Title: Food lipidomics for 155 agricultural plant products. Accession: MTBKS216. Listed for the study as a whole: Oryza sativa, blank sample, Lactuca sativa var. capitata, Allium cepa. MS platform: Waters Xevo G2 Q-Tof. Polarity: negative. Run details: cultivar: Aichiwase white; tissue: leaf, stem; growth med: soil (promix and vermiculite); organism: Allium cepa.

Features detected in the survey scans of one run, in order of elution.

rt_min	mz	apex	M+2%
13.76	162.836	2.2e2	-
13.76	280.736	2.4e2	-
13.77	165.904	3.9e2	-
13.77	136.866	2.4e2	-
13.77	234.762	2.1e2	-
13.77	160.840	2.6e2	-
13.78	210.950	7.1e2	-
13.78	123.056	2.4e2	-
13.79	132.870	8.2e2	-
13.79	178.977	3.0e2	-
13.79	252.996	3.9e2	-
13.80	166.909	3.5e2	-
13.80	106.044	2.4e2	-
13.80	142.884	2.3e2	-
13.81	341.049	2.1e2	-
13.81	318.717	2.3e2	-
13.82	182.923	6.0e2	-
13.82	234.759	2.3e2	-
13.82	162.837	2.4e2	-
13.83	255.820	4.7e2	-
13.83	324.707	2.1e2	-
13.85	180.924	8.0e2	-
13.85	276.746	3.2e2	-
13.85	137.007	2.3e2	-
13.86	182.918	4.6e2	-
13.86	160.842	2.6e2	-
13.86	134.865	7.8e2	-
13.86	206.975	3.9e2	-
13.86	278.736	3.2e2	-
13.87	168.907	2.3e2	-
13.88	136.862	3.3e2	-
13.88	144.882	3.8e2	-
13.88	187.860	3.7e2	-
13.88	148.047	2.1e2	-
13.89	206.971	4.8e2	-
13.89	322.717	3.6e2	-
13.89	195.808	2.8e2	-
13.90	221.839	4.3e2	-
13.90	210.948	5.1e2	-
13.91	184.918	3.6e2	-
13.91	174.958	2.8e2	-
13.91	146.940	2.0e2	-
13.92	109.041	8.5e2	-
13.92	210.952	6.1e2	-
13.93	322.713	4.7e2	-
13.93	232.761	3.5e2	-
13.93	274.739	2.1e2	-
13.94	106.042	4.6e2	-
13.94	195.814	3.7e2	-
13.94	162.837	2.7e2	-
13.94	168.905	2.7e2	-
13.94	166.909	2.4e2	-
13.94	142.879	2.0e2	-
13.94	160.845	2.4e2	-
13.94	299.001	2.0e2	-
13.95	219.845	7.3e2	-
13.96	178.977	2.7e2	-
13.96	182.921	8.3e2	-
13.96	324.710	2.4e2	-
13.97	322.718	5.8e2	-
13.97	144.878	3.5e2	-
13.97	124.051	2.8e2	-
13.98	278.738	4.3e2	-
13.99	221.842	8.1e2	-
13.99	195.814	2.3e2	-
13.99	162.840	2.9e2	-
13.99	341.051	2.8e2	-
14.00	320.713	6.3e2	-
14.00	232.757	2.8e2	-
14.00	166.912	2.2e2	-
14.00	255.822	2.2e2	-
14.00	100.934	2.1e2	-
14.00	219.848	5.3e2	-
14.01	174.953	7.2e2	-
14.01	160.842	3.0e2	-
14.01	322.713	5.1e2	-
14.02	178.980	2.8e2	-
14.03	136.053	4.6e2	-
14.03	144.883	3.9e2	-
14.03	160.839	3.3e2	-
14.04	232.762	2.4e2	-
14.05	136.865	2.2e2	-
14.06	234.766	2.3e2	-
14.06	341.048	2.3e2	-
14.08	109.039	8.1e2	-
14.08	258.951	2.7e2	-
14.08	178.975	2.4e2	-
14.08	322.716	3.5e2	-
14.09	160.843	3.9e2	-
14.09	137.009	3.6e2	-
14.09	232.768	3.4e2	-
14.09	255.827	2.2e2	-
14.09	162.842	2.1e2	-
14.09	320.717	3.7e2	-
14.09	180.843	6.6e2	-
14.09	276.734	4.7e2	-
14.09	206.974	4.1e2	-
14.09	324.713	2.8e2	-
14.10	174.959	3.0e2	-
14.10	252.995	2.2e2	-
